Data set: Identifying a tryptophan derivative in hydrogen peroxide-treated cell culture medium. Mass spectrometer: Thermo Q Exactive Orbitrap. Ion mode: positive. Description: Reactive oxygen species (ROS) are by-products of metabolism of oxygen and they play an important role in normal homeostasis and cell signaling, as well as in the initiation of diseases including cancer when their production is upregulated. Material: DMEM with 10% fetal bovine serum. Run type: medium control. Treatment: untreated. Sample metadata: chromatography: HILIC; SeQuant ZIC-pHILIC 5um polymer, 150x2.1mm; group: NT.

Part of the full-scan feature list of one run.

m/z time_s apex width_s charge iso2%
184.0270 850 7.5e4 18 - -
307.9812 850 5.6e4 9 2 -
276.0646 850 5.6e4 16 2 -
676.0684 850 5.3e4 14 - -
680.0635 850 3.2e4 14 - -
400.2431 850 3.1e4 234 - -
355.0728 850 2.6e4 16 - -
312.6005 852 1.1e5 14 - -
214.0983 852 7.6e4 27 - -
277.1021 852 6.1e4 15 - -
307.4827 852 5.9e4 9 - -
711.1241 852 4.8e4 16 - -
258.6617 852 3.3e4 24 - -
298.5691 852 3.0e4 9 - -
307.4851 853 3.8e4 17 - -
308.1805 853 3.7e4 10 - -
735.1017 853 3.1e4 16 1 -
166.0860 853 3.0e4 153 - -
309.0925 854 8.9e4 7 - -
307.9839 854 4.2e4 14 - -
307.6807 854 3.6e4 10 - -
85.0420 854 3.1e4 28 - -
309.0814 856 1.4e5 21 - -
212.1508 856 1.4e5 30 - -
124.0412 857 6.0e4 21 - -
178.1334 857 5.1e4 59 - -
212.0394 858 1.3e5 12 - -
184.0285 858 6.9e4 17 - -
194.0841 858 6.7e4 69 - -
388.6069 858 4.4e4 13 2 -
239.1382 860 1.1e5 741 - -
249.0708 860 9.3e4 11 - -
263.0863 860 7.3e4 11 - -
264.0834 860 7.0e4 11 - -
251.0650 860 5.7e4 11 - -
265.0805 860 4.1e4 9 - -
250.0679 861 9.4e4 12 - -
104.1261 862 1.3e5 7 - -
168.9893 862 3.6e4 12 - -
128.9535 865 2.6e4 17 - -
164.9201 866 4.3e4 14 - -
254.9378 866 4.3e4 76 - -
318.8915 866 3.5e4 18 - -
220.9248 866 2.7e4 16 - -
104.0880 869 1.9e5 20 - -
184.0269 869 4.2e4 19 - -
104.0492 870 3.4e4 38 - -
213.0941 870 3.1e4 20 - -
104.1648 870 2.9e4 35 - -
176.9611 872 3.5e5 45 - -
193.9874 872 3.9e4 39 - -
467.1875 872 3.0e4 67 - -
104.1265 873 2.1e5 6 - -
116.0109 873 3.3e4 28 - -
139.0500 876 4.9e4 12 - -
144.9508 876 2.6e4 9 - -
137.9830 877 2.1e5 17 - -
252.9761 877 1.5e5 16 - -
244.0228 877 9.0e4 23 1 -
363.0141 877 6.9e4 11 - -
338.3405 877 3.6e4 304 - -
366.9082 877 2.6e4 13 - -
248.0208 879 3.5e5 11 - -
104.0884 879 1.8e5 13 - -
202.9964 879 6.6e4 24 - -
292.9409 879 4.3e4 20 - -
478.0084 879 4.0e4 9 - -
482.9635 879 3.4e4 12 - -
593.0020 879 3.3e4 9 - -
597.9574 879 2.9e4 11 - -
230.9943 879 2.9e4 11 - -
465.9247 879 2.7e4 11 - -
707.9959 879 2.6e4 9 - -
276.9635 880 4.2e4 17 - -
367.9697 881 5.4e4 13 - -
260.0003 882 8.5e4 25 - -
257.9314 882 6.7e4 24 - -
218.9739 882 6.1e4 27 - -
310.0075 882 4.1e4 10 - -
625.0063 882 3.1e4 28 - -
319.0954 882 2.6e4 114 - -
104.0877 884 2.5e5 13 1 -
212.0376 884 8.4e4 12 - -
139.0499 884 5.7e4 8 - -
105.1043 884 5.0e4 28 - -
144.9501 884 2.8e4 44 - -
262.8869 885 9.9e4 31 - -
183.9647 885 4.1e4 63 - -
142.9384 886 3.3e5 43 - -
104.1268 888 1.9e5 8 - -
212.1513 888 7.2e4 8 - -
198.9429 889 1.1e5 77 - -
205.1540 889 7.3e4 17 1 -
188.1149 889 5.0e4 12 - -
318.8916 889 3.7e4 44 - -
260.1960 897 8.2e4 18 1 -
262.8964 897 3.5e4 108 - -
148.0602 899 1.5e5 66 - -
118.0794 899 3.2e4 77 - -
276.9198 901 3.0e4 102 - -
131.1178 903 3.3e5 19 1 4
89.0715 907 3.5e4 34 - -
215.0156 908 4.5e4 65 - -
265.1109 910 2.6e5 39 1 5
122.0714 911 5.0e4 43 - -
149.0573 918 9.8e4 57 - -
218.9835 918 8.4e4 231 - -
139.0500 918 6.7e4 254 - -
425.0977 922 9.1e4 12 1 -
144.9497 922 3.1e4 31 - -
424.1007 923 7.3e4 14 - -
235.9122 925 8.9e4 182 - -
331.0690 925 3.1e4 143 - -
92.0711 926 4.0e4 37 - -
330.0719 926 2.6e4 122 - -
307.0716 930 3.3e5 14 1 4
306.0745 930 2.8e5 14 1 13
329.0535 930 3.3e4 13 - -
134.1175 930 3.0e4 25 - -
103.9556 930 2.8e4 359 - -
311.0912 932 5.5e4 15 - -
328.0563 932 2.6e4 14 - -
203.0060 935 1.1e5 195 - -
220.9247 936 7.7e4 201 - -
373.0312 936 4.1e4 21 - -
309.0925 937 6.3e4 39 - -
365.6777 937 4.0e4 18 - -
372.0340 937 3.7e4 21 - -
145.0141 937 2.7e4 31 - -
250.0372 939 1.7e5 24 1 -
254.0442 939 6.6e4 28 - -
212.1512 939 5.4e4 40 - -
189.1341 939 2.6e4 51 - -
262.9059 940 2.8e4 102 - -
105.0427 946 2.9e4 228 - -
124.0412 949 8.0e4 32 - -
212.1494 953 5.2e4 17 - -
406.0056 953 3.8e4 14 - -
603.0225 953 3.1e4 15 - -
405.0093 954 2.6e4 14 - -
599.0636 957 1.1e5 15 1 -
598.0670 957 9.9e4 14 - -
604.0191 957 4.1e4 14 - -
273.1547 958 4.6e4 28 - -
124.0411 965 7.8e4 10 - -
142.9479 967 2.2e5 164 - -
164.9297 967 7.0e4 233 - -
217.9495 968 5.5e4 241 - -
144.9507 968 2.8e4 53 - -
194.1170 976 3.1e4 268 - -
164.1278 978 3.6e4 25 - -
223.9538 985 3.3e4 229 - -
261.1200 987 2.6e4 126 - -
250.0501 989 9.3e4 106 1 -
185.1280 989 3.0e4 22 - -
239.9312 993 2.7e4 230 - -
179.1281 1000 7.9e4 21 - -
76.0763 1001 9.2e4 25 - -
357.2483 1001 6.7e4 26 1 -
124.0412 1005 8.1e4 13 - -
189.1593 1009 1.9e5 19 1 -
298.1863 1009 2.9e4 28 - -
201.9720 1011 3.6e4 208 - -
202.6464 1014 7.6e4 24 - -
124.0413 1019 8.9e4 19 - -
158.1537 1021 1.6e5 311 - -
144.9499 1033 2.7e4 50 - -
212.0378 1037 5.4e4 50 - -
133.1244 1042 4.3e4 14 - -
116.0931 1042 3.5e4 14 - -
124.0411 1043 8.8e4 7 - -
155.0787 1043 3.3e4 23 - -
133.0688 1044 4.9e4 20 - -
116.0478 1044 4.1e4 20 - -
121.0875 1046 4.1e4 31 - -
117.1024 1046 3.5e4 28 - -
134.0940 1047 3.6e5 26 - -
117.0678 1047 2.6e5 19 1 -
70.0657 1047 1.5e5 29 - -
138.1138 1047 6.1e4 28 - -
177.0865 1050 2.9e4 25 - -
116.0836 1051 3.9e4 29 - -
133.1249 1054 4.2e4 19 - -
116.0935 1054 3.5e4 21 - -
145.0132 1054 2.7e4 61 - -
216.6312 1071 1.4e5 19 2 -
212.1499 1072 5.3e4 17 - -
217.1297 1072 2.7e4 17 - -
161.0904 1073 3.2e4 11 - -
212.0392 1077 5.0e4 30 - -
212.1518 1077 4.6e4 26 - -
72.0814 1079 1.1e5 29 - -
124.0412 1079 1.1e5 39 - -
84.0813 1079 4.3e4 26 - -
165.1415 1079 3.5e4 22 - -
162.1253 1080 1.3e5 19 1 -
161.1648 1082 3.8e4 25 - -
252.1562 1082 3.0e4 19 - -
251.1593 1083 2.4e5 19 1 6
212.1499 1086 4.9e4 18 - -
123.5943 1087 6.8e4 21 - -
255.0967 1100 1.6e5 33 1 -
193.0942 1100 3.9e4 69 - -
123.0554 1101 1.3e5 52 - -
224.9783 1107 4.0e4 256 - -
165.0699 1108 2.6e4 408 - -
212.0392 1110 4.3e4 11 - -
137.0708 1123 2.8e5 22 - -
166.0641 1125 6.4e4 522 - -
202.9210 1125 4.7e4 147 - -
147.0148 1133 2.6e4 8 - -
147.1443 1135 1.5e5 11 - -
147.2092 1135 2.9e4 14 - -
406.1880 1137 1.8e5 65 2 -
231.0682 1137 4.5e4 26 - -
212.1518 1139 6.6e4 20 - -
130.1137 1139 6.4e4 20 - -
130.0599 1139 5.4e4 7 - -
155.1625 1139 4.6e4 19 - -
225.0512 1139 4.0e4 26 - -
191.1020 1140 3.7e5 22 - -
191.0761 1140 2.5e5 25 1 -
129.1023 1140 2.4e5 23 1 -
209.0740 1140 7.5e4 27 1 14
226.0854 1140 7.4e4 25 - -
210.1080 1140 6.0e4 23 - -
251.1343 1140 4.1e4 26 - -
249.0662 1140 2.8e4 30 - -
154.1234 1141 1.5e5 23 - -
366.2135 1141 1.2e5 20 - -
267.1117 1141 5.6e4 25 - -
266.0778 1141 3.5e4 24 - -
289.0435 1141 2.9e4 18 - -
267.0614 1141 2.9e4 26 - -
148.1096 1143 8.9e4 23 - -
199.1161 1143 7.5e4 22 - -
199.0901 1143 5.9e4 23 - -
154.1296 1143 4.3e4 22 - -
147.0150 1143 3.0e4 8 - -
147.0807 1144 1.9e5 23 1 -
212.0379 1144 7.9e4 29 - -
136.1000 1144 3.5e4 22 - -
137.1162 1145 4.6e4 23 - -
147.1443 1147 1.7e5 7 1 -
177.1085 1147 1.7e5 23 - -
600.2822 1147 8.5e4 52 1 -
212.1497 1147 7.3e4 16 - -
130.1126 1147 6.6e4 16 - -
155.1612 1147 5.5e4 11 - -
397.1828 1148 3.8e4 79 - -
112.0759 1148 2.8e4 23 - -
212.0397 1151 4.9e4 16 - -
130.0598 1151 3.9e4 15 - -
155.0924 1151 3.8e4 15 - -
147.1447 1153 1.3e5 15 - -
128.0707 1159 4.3e4 45 - -
99.0921 1159 3.7e4 23 - -
252.1619 1169 4.0e4 28 - -
193.0941 1174 3.3e4 36 - -
88.0874 1180 2.6e4 33 - -
175.1601 1184 1.0e5 8 - -
185.1719 1187 7.5e4 7 - -
124.0410 1189 1.0e5 5 - -
194.1533 1192 2.8e4 84 - -
175.1609 1193 2.5e5 8 - -
74.1085 1193 2.8e4 87 - -
138.1051 1197 8.2e4 9 - -
186.1328 1197 5.3e4 12 - -
175.1601 1199 3.3e5 12 - -
180.0440 1199 1.1e5 259 - -
124.0411 1199 1.1e5 33 - -
112.0872 1199 6.8e4 767 - -
212.1503 1199 6.3e4 36 - -
175.0758 1202 3.3e5 8 1 -
185.0804 1202 2.7e5 8 - -
212.0375 1202 5.9e4 24 - -
74.0853 1202 2.6e4 57 - -
197.1002 1203 1.6e5 25 - -
219.1079 1203 1.4e5 25 - -
172.1522 1203 3.5e4 278 - -
122.0965 1203 2.7e4 174 - -
254.0914 1203 2.7e4 28 - -
184.1298 1204 3.5e5 32 - -
304.2471 1204 3.4e4 717 - -
130.0974 1205 1.7e5 37 - -
158.0920 1205 1.2e5 32 - -
167.1032 1205 8.5e4 28 - -
386.2054 1205 5.5e4 25 1 -
396.2138 1205 5.1e4 25 - -
70.0657 1205 4.2e4 32 - -
238.1138 1205 3.4e4 27 - -
215.2224 1205 3.1e4 298 - -
248.1222 1205 2.9e4 20 - -
264.0995 1205 2.6e4 25 - -
207.1085 1207 1.5e5 24 - -
122.0844 1207 1.2e5 32 - -
229.1161 1207 1.2e5 25 - -
175.2444 1207 6.9e4 7 - -
219.0821 1207 4.9e4 24 - -
136.1025 1207 4.1e4 29 - -
175.0763 1208 3.1e5 27 1 -
229.0901 1208 4.7e4 24 - -
127.0978 1210 5.7e4 29 - -
175.1611 1211 2.8e5 12 - -
138.1051 1212 1.3e5 28 - -
175.0773 1213 2.3e5 12 - -
92.0374 1213 1.5e5 140 - -
125.0379 1213 1.2e5 535 - -
140.0210 1213 3.2e4 402 - -
176.9612 1213 3.0e4 101 - -
199.1686 1213 2.7e4 661 - -
185.1733 1215 2.1e5 13 - -
185.0816 1216 2.4e5 16 - -
212.1516 1216 5.5e4 35 - -
103.9559 1216 2.7e4 20 - -
185.1719 1217 2.2e5 13 - -
102.1281 1219 6.3e4 769 - -
166.0458 1225 3.4e4 558 - -
144.9501 1231 2.6e4 25 - -
197.0078 1232 3.7e4 254 - -
124.0412 1235 9.9e4 21 - -
185.0819 1235 8.1e4 7 - -
212.0395 1235 5.1e4 7 - -
212.1499 1249 5.7e4 11 - -
145.0131 1249 2.6e4 37 - -
212.0398 1254 5.0e4 17 - -
175.0770 1254 2.8e4 31 - -
124.0413 1257 9.2e4 36 - -
212.1511 1261 5.5e4 11 - -
133.0971 1261 3.5e4 185 - -
212.0380 1268 5.8e4 28 - -
146.1650 1279 7.2e4 505 - -
240.9557 1283 3.3e4 249 - -
145.1082 1286 3.6e4 28 - -
122.0064 1297 9.5e4 320 - -
124.0412 1305 9.3e4 41 - -
149.0231 1305 3.3e4 671 - -
212.0391 1312 5.5e4 23 - -
212.1494 1319 4.9e4 76 - -
235.9121 1322 7.0e4 227 - -
139.0500 1322 6.6e4 159 - -
145.0133 1323 2.8e4 32 - -
124.0412 1325 8.9e4 17 - -
157.0282 1325 3.6e4 213 - -
212.0395 1326 5.6e4 10 - -
212.1511 1332 5.6e4 24 - -
274.9932 1335 2.9e4 163 - -
256.9827 1335 2.6e4 138 - -
375.9362 1339 3.1e4 185 - -
124.0413 1340 8.2e4 11 - -
143.0483 1340 3.6e4 232 - -
116.0021 1341 6.1e4 235 - -
351.9363 1341 3.1e4 181 - -
212.0379 1355 5.5e4 35 - -
182.0233 1359 3.9e4 291 - -
121.9663 1359 3.4e4 174 - -
212.1512 1364 5.5e4 36 - -
406.1881 1366 2.6e5 165 1 -
250.0502 1366 1.4e5 202 1 -
124.0412 1366 9.1e4 29 - -
193.0942 1368 6.1e4 177 - -
212.0395 1368 5.3e4 18 - -
397.1829 1373 5.4e4 147 - -
157.1697 1377 1.1e5 112 - -
141.0507 1379 3.4e5 243 - -
174.0006 1379 4.0e4 171 - -
197.0163 1382 1.1e5 220 - -
406.6898 1386 7.8e4 174 - -
233.9669 1386 2.8e4 198 - -
124.0413 1387 9.0e4 11 - -
121.9580 1387 4.3e4 423 - -
297.9592 1387 3.9e4 217 - -
273.9591 1387 3.1e4 176 - -
378.8995 1387 2.8e4 176 - -
96.9577 1388 8.4e4 257 - -
100.0248 1388 3.6e4 249 - -
142.0516 1393 3.5e4 245 - -
124.0413 1394 7.3e4 10 - -
198.0004 1395 8.0e4 238 - -
124.0413 1402 6.8e4 10 - -
137.9837 1404 1.1e5 320 - -
296.9250 1412 3.2e4 79 - -
124.0412 1418 6.6e4 22 - -
374.9023 1418 4.3e4 170 - -
164.9202 1422 1.0e5 80 - -
236.0720 1422 3.0e4 192 - -
212.1499 1425 4.8e4 14 - -
212.0396 1429 4.3e4 42 - -
120.0237 1430 8.7e4 141 - -
181.9384 1430 5.3e4 25 - -
219.9821 1430 3.2e4 153 - -
124.0412 1436 6.8e4 31 - -
212.1518 1436 4.3e4 19 - -
119.0397 1449 2.6e5 186 - -
170.0961 1449 2.6e4 304 - -
218.9482 1452 2.7e4 63 - -
139.0500 1454 5.9e4 42 - -
132.9646 1460 5.1e4 362 - -
78.9562 1460 4.0e4 32 - -
202.9210 1461 2.2e5 75 - -
